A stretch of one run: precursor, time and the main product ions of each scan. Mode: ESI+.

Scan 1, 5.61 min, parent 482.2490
[100.1123,10]|[244.1768,10]|[265.2286,41]|[266.2100,54]|[282.2496,14]|[283.2257,11]|[283.2432,52]|[284.2237,26]|[300.2639,13]|[317.2031,14]|[324.1441,13]|[329.1580,10]|[335.2239,74]|[353.2337,51]|[364.1759,58]|[365.1832,10]|[428.2466,12]|[446.2526,28]|[464.2620,100]|[465.2598,13]|[465.2848,14]|[466.3610,19]

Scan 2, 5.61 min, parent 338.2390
[79.0545,20]|[107.0909,24]|[109.0995,24]|[118.0459,20]|[120.0831,22]|[123.1206,27]|[131.0898,23]|[133.0670,52]|[135.1200,24]|[147.1185,30]|[161.0568,100]|[161.0703,47]|[196.1351,37]|[222.1844,31]|[238.0769,36]|[238.1777,43]|[252.1196,28]|[257.1973,20]|[303.2487,20]|[320.2516,38]|[320.2709,63]|[321.2617,33]

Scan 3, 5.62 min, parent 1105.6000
[147.0687,2]|[163.0643,3]|[305.0892,3]|[309.1189,7]|[321.0833,3]|[339.0938,3]|[405.3521,11]|[423.3629,100]|[424.3669,24]|[441.3736,21]|[442.3770,5]|[581.3870,12]|[582.3906,4]|[585.4160,5]|[599.3944,24]|[600.3997,7]|[617.4048,4]|[779.4620,5]|[797.4655,2]|[959.5226,12]|[960.5262,7]|[1105.5919,3]

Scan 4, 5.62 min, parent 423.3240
[95.0853,60]|[95.0915,56]|[107.0878,50]|[109.1023,89]|[119.0874,52]|[121.1026,63]|[123.1176,46]|[133.1058,45]|[135.1213,91]|[147.1172,75]|[161.0634,43]|[161.1376,47]|[163.1504,92]|[175.1467,69]|[187.1470,58]|[201.1671,60]|[203.1840,85]|[215.1864,54]|[217.2022,100]|[229.1970,52]|[269.2318,50]|[277.2198,45]

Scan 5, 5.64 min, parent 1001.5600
[421.3474,8]|[439.3568,32]|[440.3617,7]|[457.3685,25]|[458.3717,7]|[499.3842,3]|[517.4009,16]|[518.4045,4]|[597.3809,3]|[615.3918,8]|[633.3958,2]|[634.4079,2]|[693.4307,100]|[694.4376,35]|[855.4853,39]|[856.4911,21]|[1001.5470,27]

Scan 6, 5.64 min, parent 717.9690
[717.4812,1]|[717.9791,100]|[718.3244,1]|[718.3482,1]|[718.3962,1]

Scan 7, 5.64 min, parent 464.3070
[100.1169,27]|[114.0897,100]|[115.0917,21]|[155.1293,56]|[182.1494,24]|[196.1666,23]|[196.1756,25]|[210.1499,58]|[213.2026,32]|[227.1783,38]|[228.1640,36]|[268.2062,29]|[268.2176,24]|[301.2012,26]|[322.2506,39]|[323.2505,23]|[326.2833,28]|[341.2443,27]|[347.1661,25]|[389.8107,44]|[390.3120,25]|[439.3618,35]

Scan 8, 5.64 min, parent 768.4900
[89.0605,8]|[113.0957,5]|[133.0850,38]|[133.0953,8]|[143.1094,6]|[157.1347,5]|[175.0942,4]|[177.1134,32]|[187.1370,5]|[221.1397,6]|[231.1606,13]|[265.1588,4]|[275.1845,9]|[319.2138,10]|[363.2489,5]|[396.2882,3]|[469.3067,3]|[513.3254,7]|[663.4102,3]|[751.4720,100]|[752.4617,22]|[752.5110,9]

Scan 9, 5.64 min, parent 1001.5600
[421.3464,9]|[439.3575,28]|[440.3635,7]|[457.3669,20]|[458.3770,3]|[499.3866,5]|[517.4008,15]|[518.4050,4]|[615.3887,6]|[633.3995,2]|[693.4321,100]|[694.4367,34]|[855.4860,38]|[856.4865,17]

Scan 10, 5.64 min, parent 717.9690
[717.4932,1]|[717.7765,1]|[717.9774,100]|[718.1740,1]|[718.3788,1]

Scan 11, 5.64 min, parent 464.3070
[114.0912,100]|[148.1261,18]|[155.1371,35]|[196.1698,50]|[209.1681,22]|[210.1487,59]|[212.1759,19]|[213.1983,18]|[220.1835,17]|[245.1875,26]|[268.2129,50]|[268.7139,16]|[324.7536,20]|[324.7706,32]|[326.2845,18]|[333.2747,22]|[351.1681,17]|[436.3224,18]|[439.3661,28]|[446.8584,26]|[448.3829,22]|[454.8627,23]

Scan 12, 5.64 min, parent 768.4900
[89.0593,15]|[89.0645,12]|[113.0969,11]|[133.0869,67]|[143.1025,10]|[177.1124,35]|[187.1322,5]|[221.1403,12]|[231.1636,16]|[239.1542,5]|[275.1865,13]|[319.2061,5]|[319.2199,6]|[327.2032,7]|[363.2328,5]|[399.2880,5]|[469.3114,5]|[751.4724,100]|[751.5437,6]|[752.4726,35]|[755.1779,6]|[759.9871,5]

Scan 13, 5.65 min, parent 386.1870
[243.1243,8]|[243.1367,5]|[261.1310,100]|[262.1413,11]

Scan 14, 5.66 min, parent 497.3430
[114.0931,100]|[182.1627,15]|[196.1735,16]|[209.1608,19]|[210.1488,28]|[212.1855,14]|[227.1783,20]|[228.1556,15]|[268.2127,55]|[276.7278,22]|[303.2366,13]|[309.2648,12]|[324.2649,15]|[324.7596,26]|[325.2574,16]|[326.2804,13]|[341.2347,15]|[341.2517,29]|[368.7854,13]|[397.3163,13]|[480.2707,15]|[497.3437,12]

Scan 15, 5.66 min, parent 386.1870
[243.1215,7]|[261.1328,100]|[262.1315,6]

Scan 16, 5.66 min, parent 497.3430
[69.0733,12]|[114.0919,100]|[166.1282,12]|[196.1651,15]|[210.1476,33]|[212.1736,14]|[220.1882,12]|[228.1610,23]|[228.1723,15]|[245.1922,23]|[268.7113,12]|[300.2709,14]|[322.2459,12]|[324.7591,36]|[325.2562,14]|[333.2693,13]|[341.2371,22]|[360.7923,14]|[397.3029,30]|[435.3374,13]|[480.2849,25]|[497.3452,13]

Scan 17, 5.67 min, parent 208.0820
[84.9592,18]|[84.9650,4]|[152.0604,10]|[153.0640,3]|[165.0688,19]|[165.0798,5]|[166.0765,10]|[191.0729,8]|[192.0816,20]|[193.0888,100]|[194.0894,8]|[194.1011,7]|[206.0979,6]

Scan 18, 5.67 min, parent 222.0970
[141.0720,3]|[165.0693,4]|[166.0805,4]|[191.0740,4]|[206.0965,16]|[207.1049,100]|[208.1082,14]|[220.1187,4]

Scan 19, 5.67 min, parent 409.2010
[89.0611,5]|[91.0531,3]|[103.0584,4]|[116.0535,5]|[118.0650,45]|[118.0704,23]|[128.0488,7]|[133.0708,16]|[140.1468,9]|[146.0558,16]|[146.0650,21]|[151.0745,5]|[161.0618,100]|[178.0879,17]|[258.1463,3]|[273.1693,3]|[277.1452,4]|[289.6814,5]|[305.1855,4]|[310.0996,4]|[310.1472,5]|[349.1749,5]

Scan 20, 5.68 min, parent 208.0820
[84.9598,18]|[84.9668,5]|[152.0582,4]|[152.0658,12]|[165.0690,24]|[166.0766,7]|[191.0723,9]|[192.0796,16]|[193.0895,100]|[194.0945,6]|[206.0947,8]

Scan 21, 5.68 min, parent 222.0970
[165.0690,5]|[166.0805,5]|[178.0628,3]|[180.0873,3]|[181.0957,4]|[206.0982,23]|[207.1054,100]|[208.1087,14]

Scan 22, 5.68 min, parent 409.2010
[91.0512,3]|[91.0597,10]|[103.0553,3]|[118.0642,69]|[118.0711,21]|[126.1316,2]|[128.0513,6]|[133.0615,7]|[133.0725,5]|[140.1540,3]|[146.0623,31]|[161.0600,100]|[178.0872,24]|[178.0998,8]|[189.0625,4]|[196.1455,3]|[207.0701,3]|[235.0947,3]|[279.1577,3]|[300.1252,3]|[328.1591,4]|[349.1870,3]

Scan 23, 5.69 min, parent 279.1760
[71.0611,8]|[81.0720,4]|[83.0877,7]|[107.0726,3]|[115.0521,20]|[117.0669,5]|[124.1122,5]|[126.1267,5]|[126.1328,5]|[134.0981,19]|[136.1129,72]|[137.1142,5]|[153.1379,29]|[153.1503,5]|[154.1447,4]|[162.0927,9]|[180.1031,18]|[197.1315,15]|[201.0481,100]|[202.0513,14]|[235.2167,41]|[236.2215,4]

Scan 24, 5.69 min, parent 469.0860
[149.0238,5]|[193.0497,31]|[194.0574,2]|[215.1261,5]|[215.1404,3]|[237.0761,100]|[238.0814,9]|[321.0934,4]

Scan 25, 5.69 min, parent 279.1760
[81.0696,3]|[83.0868,7]|[115.0497,14]|[115.0564,5]|[117.0695,2]|[124.1113,6]|[126.1275,12]|[134.0963,12]|[136.1130,84]|[137.1162,7]|[137.1251,4]|[151.1193,4]|[153.1399,49]|[162.0920,10]|[173.0498,5]|[180.1015,16]|[197.1280,13]|[197.1442,4]|[201.0471,100]|[202.0503,10]|[235.2175,31]|[236.2197,4]

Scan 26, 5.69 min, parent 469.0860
[149.0231,6]|[193.0504,38]|[194.0570,2]|[215.1295,2]|[237.0759,100]|[238.0789,9]|[321.1033,2]

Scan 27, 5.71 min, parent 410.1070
[91.0535,14]|[100.1139,7]|[111.0851,8]|[118.0668,79]|[118.0792,11]|[128.0503,7]|[133.0681,11]|[134.0508,7]|[135.0790,7]|[146.0595,42]|[161.0597,100]|[162.0669,7]|[178.0887,13]|[188.1386,13]|[197.1413,7]|[241.2036,14]|[254.2310,15]|[270.2062,27]|[296.2105,8]|[309.1307,8]|[351.1779,9]|[375.1873,10]

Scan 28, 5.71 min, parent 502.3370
[114.0900,100]|[114.0968,62]|[123.0812,21]|[173.1239,20]|[196.1796,23]|[209.1696,23]|[220.1848,30]|[228.1598,25]|[230.2282,27]|[268.2133,26]|[276.7312,36]|[302.1342,27]|[319.2458,20]|[324.7512,23]|[367.9488,22]|[389.8157,29]|[412.2498,21]|[417.6516,26]|[435.3444,31]|[439.3542,37]|[446.8628,25]|[485.1897,21]

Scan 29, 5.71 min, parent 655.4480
[147.0760,8]|[177.1233,13]|[207.1033,15]|[228.1582,17]|[271.0605,11]|[341.2387,9]|[341.2524,10]|[358.2646,8]|[392.2988,14]|[411.2768,10]|[417.8779,18]|[442.1523,8]|[443.8172,8]|[453.3482,11]|[454.3424,19]|[462.1092,8]|[524.3705,13]|[525.3688,13]|[608.7061,8]|[624.9539,9]|[637.4527,100]|[638.4584,28]

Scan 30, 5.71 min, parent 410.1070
[72.0879,14]|[109.1046,16]|[114.0903,23]|[118.0671,100]|[124.1135,17]|[126.1290,17]|[133.0687,46]|[139.0975,17]|[146.0597,30]|[161.0608,80]|[187.1477,18]|[252.1967,15]|[270.2013,25]|[328.1520,14]|[348.2198,15]|[351.0960,16]|[353.2252,16]|[364.2670,16]|[374.2409,15]|[392.2125,15]|[393.1816,17]|[393.2858,14]

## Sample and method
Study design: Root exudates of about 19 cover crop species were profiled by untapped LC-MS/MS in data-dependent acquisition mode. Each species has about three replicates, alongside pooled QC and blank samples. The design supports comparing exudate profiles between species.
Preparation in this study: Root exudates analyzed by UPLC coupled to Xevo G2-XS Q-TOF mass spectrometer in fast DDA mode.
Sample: run type: pooled QC
Study: CoverCrop RootExudates LCMS/MS DDA
Repository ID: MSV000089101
